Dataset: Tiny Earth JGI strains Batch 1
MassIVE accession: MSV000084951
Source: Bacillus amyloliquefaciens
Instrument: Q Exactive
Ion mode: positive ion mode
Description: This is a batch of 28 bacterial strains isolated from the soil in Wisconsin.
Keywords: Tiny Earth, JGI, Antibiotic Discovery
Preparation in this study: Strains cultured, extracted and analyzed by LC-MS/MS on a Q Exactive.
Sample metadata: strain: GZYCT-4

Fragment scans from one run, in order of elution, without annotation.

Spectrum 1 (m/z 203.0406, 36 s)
101.009=34%
119.020=100%
137.030=18%
142.950=17%
146.995=24%
160.960=22%
161.030=35%
166.950=25%
179.041=27%
189.005=21%

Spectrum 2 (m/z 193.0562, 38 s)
101.009=29%
119.019=100%
132.959=2%
133.035=7%
137.030=17%
143.019=4%
150.969=2%
161.030=88%
175.046=3%
179.041=60%

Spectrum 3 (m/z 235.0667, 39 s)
101.009=23%
119.020=59%
137.030=10%
143.019=5%
161.030=100%
179.041=62%
203.041=5%
221.051=6%

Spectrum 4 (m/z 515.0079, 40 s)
104.993=100%
186.996=95%
268.999=83%

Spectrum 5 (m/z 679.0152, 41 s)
104.993=51%
186.996=75%
268.999=100%
351.002=5%
433.006=14%

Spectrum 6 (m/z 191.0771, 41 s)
56.966=1%
84.081=1%
98.976=25%
116.986=14%
128.071=1%
131.002=1%
134.997=5%
149.013=1%
177.008=1%
191.077=100%

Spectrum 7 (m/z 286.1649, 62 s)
70.066=70%
86.097=4%
110.072=100%
115.087=4%
180.088=4%
207.125=16%
211.119=30%
212.151=4%
228.146=27%
286.165=5%

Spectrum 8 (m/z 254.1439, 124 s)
125.071=3%
167.118=5%
194.129=12%
195.114=100%
237.135=6%

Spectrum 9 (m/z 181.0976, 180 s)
98.976=100%
102.969=4%
116.986=63%
120.979=3%
131.002=4%
134.997=27%
149.013=6%
163.019=6%
181.098=15%

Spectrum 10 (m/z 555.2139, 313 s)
70.066=25%
136.076=5%
229.155=5%
240.222=4%
273.828=4%
299.070=13%
317.082=74%
335.092=36%
359.092=100%
377.103=23%

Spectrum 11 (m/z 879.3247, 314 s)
317.082=81%
335.092=29%
359.092=100%
377.104=26%
489.149=5%
559.189=9%
597.483=5%
654.318=5%
717.269=5%
756.425=4%

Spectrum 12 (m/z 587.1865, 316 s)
70.066=8%
285.058=20%
299.071=7%
303.069=10%
317.082=100%
327.069=10%
335.092=41%
359.092=73%
377.103=8%
527.163=21%

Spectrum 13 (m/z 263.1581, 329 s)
70.066=12%
116.071=100%
120.081=89%

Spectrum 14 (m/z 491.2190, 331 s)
70.066=22%
72.082=4%
98.976=62%
116.986=16%
134.997=4%
263.140=5%
271.097=13%
295.097=16%
313.108=100%
331.118=26%

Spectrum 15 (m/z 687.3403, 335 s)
98.976=17%
104.999=4%
116.987=8%
212.768=4%
252.893=4%
295.097=16%
313.108=100%
331.118=19%
472.863=4%
491.220=17%

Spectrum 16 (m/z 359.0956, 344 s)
70.066=14%
98.976=16%
237.055=11%
255.066=21%
267.048=12%
285.059=100%
303.069=80%
317.083=6%
327.069=50%
345.080=35%

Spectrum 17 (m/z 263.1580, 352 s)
70.066=13%
116.071=100%
120.081=87%

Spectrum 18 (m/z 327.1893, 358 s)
70.066=100%
71.069=8%
84.045=8%
86.097=19%
199.108=7%
208.109=11%
255.066=13%
285.059=32%
303.069=27%
321.193=9%

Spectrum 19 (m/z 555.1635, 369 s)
70.066=49%
229.155=11%
244.130=10%
255.067=16%
267.048=11%
285.059=100%
303.069=93%
327.069=43%
345.080=23%
495.143=26%

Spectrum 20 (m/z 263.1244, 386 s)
70.066=11%
116.071=100%
120.081=87%

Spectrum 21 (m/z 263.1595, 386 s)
70.066=11%
116.071=100%
120.081=88%

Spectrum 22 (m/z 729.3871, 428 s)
98.976=32%
116.986=13%
134.997=3%
285.112=6%
309.113=20%
327.124=100%
345.134=20%
519.253=7%

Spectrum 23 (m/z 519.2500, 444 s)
70.066=7%
98.976=83%
116.987=25%
134.997=6%
281.118=3%
285.113=11%
303.123=5%
309.113=19%
327.124=100%
345.134=18%

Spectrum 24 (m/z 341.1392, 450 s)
56.966=3%
70.066=17%
72.082=4%
86.097=6%
98.976=71%
116.986=35%
134.997=15%
285.113=9%
309.113=19%
327.124=100%

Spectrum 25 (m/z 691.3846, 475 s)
70.066=30%
110.072=8%
266.125=6%
348.342=6%
397.807=6%
416.271=7%
473.214=6%
517.320=7%
563.327=12%
691.384=100%

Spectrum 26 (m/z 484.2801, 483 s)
70.066=76%
72.082=34%
86.097=3%
128.107=5%
133.061=5%
155.082=3%
213.088=10%
217.134=5%
230.114=100%
329.183=5%

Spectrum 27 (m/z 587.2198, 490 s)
70.066=11%
283.076=13%
301.087=100%
319.097=29%
343.097=45%
361.108=6%

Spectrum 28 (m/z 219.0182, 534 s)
95.050=5%
98.976=22%
116.987=17%
120.081=4%
134.997=5%
159.117=10%
163.076=17%
164.084=27%
177.092=100%
191.107=8%

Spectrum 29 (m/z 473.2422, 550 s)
70.066=94%
120.081=5%
183.150=3%
217.134=19%
229.155=100%
245.129=8%
376.224=4%

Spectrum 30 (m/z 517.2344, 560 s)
56.050=10%
61.012=5%
70.066=93%
86.097=5%
104.054=39%
183.150=4%
229.155=100%
230.159=3%
289.086=2%
360.195=4%
